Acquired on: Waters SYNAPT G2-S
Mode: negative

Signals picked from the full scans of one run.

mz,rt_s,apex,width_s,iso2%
200.056,99,1.3e3,6,-
505.121,99,1.1e3,7,-
275.023,99,1.1e3,12,-
437.081,99,9.2e2,8,-
242.067,99,9.0e2,7,-
356.063,99,7.7e2,10,-
156.066,99,7.1e2,5,-
285.110,99,6.8e2,5,-
317.088,99,6.8e2,8,-
217.976,99,4.2e2,11,-
273.062,101,4.5e3,5,-
281.124,101,3.4e3,5,-
213.040,101,2.6e3,7,-
429.152,101,2.2e3,5,-
388.088,101,2.2e3,7,-
373.114,101,2.1e3,11,-
470.094,101,1.8e3,7,-
353.108,101,1.7e3,5,-
369.044,101,1.6e3,7,-
582.255,101,1.6e3,6,-
145.014,101,1.5e3,13,-
351.058,101,1.4e3,7,-
333.081,101,9.9e2,11,-
323.095,101,8.1e2,10,-
379.034,101,7.6e2,7,-
314.052,101,6.9e2,5,-
146.082,101,5.5e2,6,-
140.035,101,4.5e2,17,-
379.123,101,3.8e2,8,-
338.088,102,4.2e3,7,-
148.040,102,4.1e3,3,-
288.018,102,3.6e3,6,-
115.039,102,2.7e3,5,-
415.089,102,2.4e3,7,-
262.003,102,2.1e3,5,-
243.135,102,2.1e3,5,-
101.060,102,1.0e3,9,-
425.034,102,7.3e2,10,-
409.045,103,4.7e3,4,-
342.083,103,4.5e3,4,-
247.076,103,4.5e3,7,-
214.072,103,4.1e3,5,-
243.992,103,3.5e3,7,-
293.088,103,3.5e3,4,-
252.088,103,3.2e3,4,-
491.105,103,3.1e3,4,-
230.013,103,2.7e3,6,-
129.055,103,2.4e3,4,-
260.023,103,1.8e3,13,-
375.092,103,1.4e3,8,-
211.061,103,1.3e3,11,-
248.060,103,1.1e3,9,-
187.061,103,9.5e2,13,-
382.122,103,9.2e2,9,-
233.102,103,9.0e2,7,-
395.030,103,7.1e2,6,-
217.071,103,5.3e2,7,-
391.087,103,4.9e2,11,-
166.051,103,4.8e2,11,-
300.074,103,4.8e2,8,-
142.051,104,4.3e3,5,-
334.105,104,3.4e3,4,-
339.076,104,2.7e3,6,-
543.146,104,2.6e3,4,-
341.091,104,2.4e3,8,-
245.114,104,2.2e3,11,-
357.083,104,2.1e3,5,-
227.067,104,2.0e3,4,-
377.109,104,1.9e3,10,-
246.008,104,1.7e3,15,-
246.099,104,1.6e3,5,-
351.129,104,1.5e3,9,-
256.082,104,1.2e3,6,-
344.099,104,7.0e2,4,-
324.113,104,4.9e2,6,-
230.997,105,5.2e3,3,-
183.066,105,4.8e3,4,-
329.052,105,4.7e3,7,-
344.146,105,3.3e3,5,-
425.077,105,3.2e3,3,-
306.066,105,3.2e3,3,-
151.039,105,3.1e3,3,-
347.146,105,2.7e3,9,-
103.003,105,2.6e3,4,-
157.014,105,2.4e3,5,-
123.045,105,2.4e3,6,-
129.019,105,2.1e3,4,-
273.109,105,2.1e3,5,-
241.046,105,1.9e3,6,-
285.024,105,1.8e3,4,-
292.050,105,1.8e3,4,-
533.151,105,1.1e3,7,-
445.099,105,8.3e2,6,-
607.149,105,5.9e2,8,-
485.115,105,4.8e2,7,-
289.088,105,3.9e2,4,-
359.062,106,4.7e3,8,-
187.108,106,4.5e3,5,-
466.060,106,4.4e3,3,-
162.023,106,4.2e3,8,-
276.055,106,3.4e3,4,-
329.051,106,3.3e3,11,-
218.013,106,2.6e3,4,-
320.081,106,2.4e3,5,-
261.056,106,2.1e3,6,-
262.039,106,1.7e3,4,-
393.050,106,1.6e3,8,-
231.050,106,1.4e3,5,-
435.024,106,1.4e3,5,-
331.101,106,1.4e3,10,-
258.008,106,1.3e3,9,-
437.039,106,1.2e3,10,-
222.973,106,1.1e3,5,-
374.019,106,9.8e2,9,-
287.034,106,9.6e2,7,-
209.056,106,9.1e2,8,-
169.050,106,7.8e2,9,-
363.090,106,7.5e2,16,-
493.119,106,6.8e2,6,-
253.047,106,5.5e2,9,-
269.024,106,5.0e2,5,-
101.024,107,4.9e3,3,-
290.034,107,4.9e3,6,-
232.028,107,3.3e3,6,-
319.060,107,2.9e3,6,-
266.070,107,2.8e3,4,-
345.083,107,2.5e3,6,-
164.071,107,2.3e3,6,-
466.099,107,2.2e3,5,-
563.163,107,2.1e3,6,-
143.034,107,2.0e3,5,-
323.135,107,1.9e3,5,-
310.096,107,1.7e3,8,-
292.104,107,1.7e3,4,-
429.105,107,1.5e3,4,-
257.067,107,1.5e3,5,-
364.106,107,1.5e3,7,-
254.981,107,1.3e3,6,-
273.145,107,1.3e3,4,-
198.077,107,1.3e3,8,-
200.093,107,1.3e3,8,-
443.121,107,1.2e3,7,-
349.114,107,1.2e3,7,-
360.040,107,1.2e3,4,-
150.056,107,1.1e3,13,-
283.130,107,8.8e2,6,-
444.061,107,6.8e2,4,-
396.093,107,6.0e2,6,-
537.143,107,4.8e2,7,-
329.086,108,4.8e3,5,-
304.013,108,4.0e3,3,-
403.124,108,2.7e3,6,-
172.061,108,2.7e3,5,-
343.103,108,2.7e3,4,-
359.097,108,2.6e3,9,-
227.056,108,2.2e3,7,-
350.054,108,2.2e3,7,-
178.984,108,2.1e3,7,-
175.061,108,1.9e3,7,-
275.071,108,1.4e3,9,-
371.059,108,1.3e3,8,-
292.086,108,1.3e3,11,-
245.971,108,1.2e3,5,-
211.028,108,1.0e3,5,-
111.045,108,9.3e2,10,-
321.118,108,8.7e2,5,-
369.086,108,7.0e2,8,-
272.076,108,6.7e2,6,-
325.097,109,3.6e3,3,-
373.078,109,3.4e3,5,-
509.062,109,3.2e3,4,-
180.035,109,3.2e3,5,-
389.073,109,3.2e3,8,-
165.056,109,2.7e3,7,-
333.028,109,2.5e3,6,-
124.040,109,2.4e3,8,-
159.031,109,2.2e3,9,-
246.044,109,2.1e3,5,-
193.035,109,2.1e3,8,-
236.059,109,1.9e3,6,-
301.140,109,1.7e3,6,-
267.054,109,1.6e3,5,-
196.061,109,1.3e3,4,-
411.024,109,1.1e3,4,-
391.124,109,8.8e2,5,-
356.067,109,8.1e2,6,-
352.067,109,7.7e2,5,-
423.060,109,7.1e2,12,-
356.009,109,6.4e2,6,-
393.140,109,5.9e2,6,-
197.046,110,4.6e3,5,-
109.029,110,4.2e3,6,-
327.072,110,3.8e3,7,-
282.065,110,3.3e3,4,-
275.113,110,3.2e3,8,-
131.035,110,2.9e3,4,-
399.094,110,2.8e3,4,-
322.097,110,2.5e3,5,-
148.040,110,2.3e3,5,-
371.098,110,2.3e3,5,-
